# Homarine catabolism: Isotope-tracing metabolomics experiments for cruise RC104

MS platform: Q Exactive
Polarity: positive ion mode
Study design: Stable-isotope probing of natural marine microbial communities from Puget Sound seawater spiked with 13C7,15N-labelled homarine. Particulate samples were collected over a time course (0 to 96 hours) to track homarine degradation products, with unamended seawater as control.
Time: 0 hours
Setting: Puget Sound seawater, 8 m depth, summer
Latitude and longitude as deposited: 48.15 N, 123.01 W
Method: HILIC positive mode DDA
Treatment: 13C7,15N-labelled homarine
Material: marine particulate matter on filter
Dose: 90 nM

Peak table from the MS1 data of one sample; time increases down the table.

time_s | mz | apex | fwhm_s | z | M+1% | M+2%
20 | 124.042 | 2.0e4 | 12 | - | - | -
21 | 195.122 | 7.5e3 | 9 | - | - | -
30 | 195.123 | 8.2e3 | 15 | - | - | -
32 | 94.547 | 1.2e4 | 69 | - | - | -
62 | 195.123 | 6.6e3 | 10 | - | - | -
63 | 213.095 | 7.1e3 | 21 | - | - | -
65 | 95.049 | 8.5e3 | 16 | - | - | -
68 | 215.089 | 1.0e4 | 24 | - | - | -
71 | 195.123 | 8.3e3 | 9 | - | - | -
77 | 568.296 | 2.0e4 | 16 | 1 | 27 | -
77 | 293.191 | 1.1e4 | 24 | - | - | -
78 | 473.264 | 2.2e4 | 27 | - | - | -
83 | 215.089 | 9.6e3 | 30 | - | - | -
84 | 461.272 | 1.8e4 | 30 | - | - | -
84 | 586.270 | 7.4e3 | 10 | - | - | -
86 | 378.263 | 1.7e4 | 18 | - | - | -
86 | 124.044 | 9.4e3 | 16 | - | - | -
86 | 642.333 | 7.5e3 | 16 | - | - | -
87 | 336.253 | 2.1e4 | 15 | - | - | -
87 | 594.311 | 6.8e3 | 11 | - | - | -
89 | 364.196 | 1.2e4 | 39 | - | - | -
89 | 580.296 | 8.6e3 | 16 | - | - | -
89 | 668.348 | 7.2e3 | 16 | - | - | -
89 | 325.216 | 7.2e3 | 13 | - | - | -
90 | 366.227 | 1.7e4 | 21 | - | - | -
90 | 275.200 | 1.6e4 | 21 | - | - | -
90 | 357.203 | 1.3e4 | 20 | - | - | -
90 | 608.291 | 1.1e4 | 18 | - | - | -
90 | 308.222 | 8.1e3 | 12 | - | - | -
90 | 422.290 | 7.9e3 | 13 | - | - | -
90 | 277.180 | 6.7e3 | 13 | - | - | -
92 | 380.279 | 4.1e4 | 16 | 1 | 24 | -
92 | 350.232 | 1.9e4 | 15 | - | - | -
92 | 265.180 | 1.2e4 | 25 | - | - | -
92 | 566.280 | 1.1e4 | 12 | - | - | -
92 | 305.174 | 1.0e4 | 25 | - | - | -
92 | 586.307 | 9.7e3 | 24 | - | - | -
92 | 329.172 | 8.5e3 | 15 | - | - | -
92 | 364.212 | 7.0e3 | 21 | - | - | -
93 | 368.243 | 3.2e4 | 28 | 1 | 28 | -
93 | 315.195 | 3.1e4 | 25 | 1 | 26 | -
93 | 317.211 | 2.9e4 | 29 | - | - | -
93 | 287.164 | 2.3e4 | 17 | - | - | -
93 | 366.176 | 2.0e4 | 40 | - | - | -
93 | 514.286 | 1.9e4 | 28 | - | - | -
93 | 302.232 | 1.8e4 | 16 | - | - | -
93 | 249.185 | 1.7e4 | 18 | - | - | -
93 | 324.238 | 1.7e4 | 25 | - | - | -
93 | 524.270 | 1.7e4 | 31 | - | - | -
93 | 310.237 | 1.3e4 | 15 | - | - | -
93 | 338.144 | 1.3e4 | 16 | - | - | -
93 | 267.195 | 1.2e4 | 19 | - | - | -
93 | 307.190 | 1.0e4 | 28 | - | - | -
93 | 390.212 | 9.4e3 | 21 | - | - | -
93 | 358.258 | 7.9e3 | 14 | - | - | -
93 | 376.248 | 7.5e3 | 10 | - | - | -
95 | 289.180 | 3.5e4 | 25 | - | - | -
95 | 326.253 | 3.0e4 | 25 | - | - | -
95 | 263.164 | 2.7e4 | 23 | - | - | -
95 | 119.086 | 2.3e4 | 37 | - | - | -
95 | 354.264 | 2.2e4 | 23 | - | - | -
95 | 330.264 | 2.0e4 | 20 | - | - | -
95 | 384.295 | 1.9e4 | 25 | - | - | -
95 | 327.141 | 1.5e4 | 21 | - | - | -
95 | 349.200 | 1.3e4 | 37 | - | - | -
95 | 434.238 | 1.2e4 | 25 | - | - | -
95 | 510.254 | 1.1e4 | 36 | - | - | -
95 | 464.249 | 1.1e4 | 30 | - | - | -
95 | 303.157 | 9.8e3 | 13 | - | - | -
95 | 237.185 | 9.7e3 | 28 | - | - | -
95 | 214.180 | 9.4e3 | 39 | - | - | -
95 | 205.122 | 8.9e3 | 12 | - | - | -
95 | 392.243 | 7.7e3 | 16 | - | - | -
95 | 251.200 | 7.6e3 | 18 | - | - | -
95 | 389.193 | 7.4e3 | 19 | - | - | -
95 | 313.248 | 7.1e3 | 22 | - | - | -
95 | 356.279 | 7.0e3 | 15 | - | - | -
95 | 311.185 | 6.9e3 | 13 | - | - | -
96 | 298.201 | 3.6e4 | 16 | - | - | -
96 | 468.244 | 3.5e4 | 24 | 1 | 33 | -
96 | 304.175 | 2.6e4 | 29 | - | - | -
96 | 328.248 | 2.2e4 | 15 | - | - | -
96 | 276.144 | 2.2e4 | 27 | - | - | -
96 | 223.096 | 2.1e4 | 48 | - | - | -
96 | 396.223 | 2.0e4 | 21 | - | - | -
96 | 278.123 | 2.0e4 | 21 | - | - | -
96 | 271.169 | 1.9e4 | 29 | - | - | -
96 | 394.259 | 1.7e4 | 24 | - | - | -
96 | 410.253 | 1.5e4 | 36 | - | - | -
96 | 245.153 | 1.5e4 | 21 | - | - | -
96 | 538.286 | 1.3e4 | 33 | - | - | -
96 | 333.206 | 1.3e4 | 33 | - | - | -
96 | 382.222 | 1.3e4 | 33 | - | - | -
96 | 496.275 | 1.2e4 | 24 | - | - | -
96 | 540.301 | 1.1e4 | 23 | - | - | -
96 | 191.164 | 1.0e4 | 25 | - | - | -
96 | 356.206 | 9.5e3 | 33 | - | - | -
96 | 408.238 | 9.3e3 | 27 | - | - | -
96 | 426.248 | 8.1e3 | 27 | - | - | -
96 | 208.191 | 7.7e3 | 9 | - | - | -
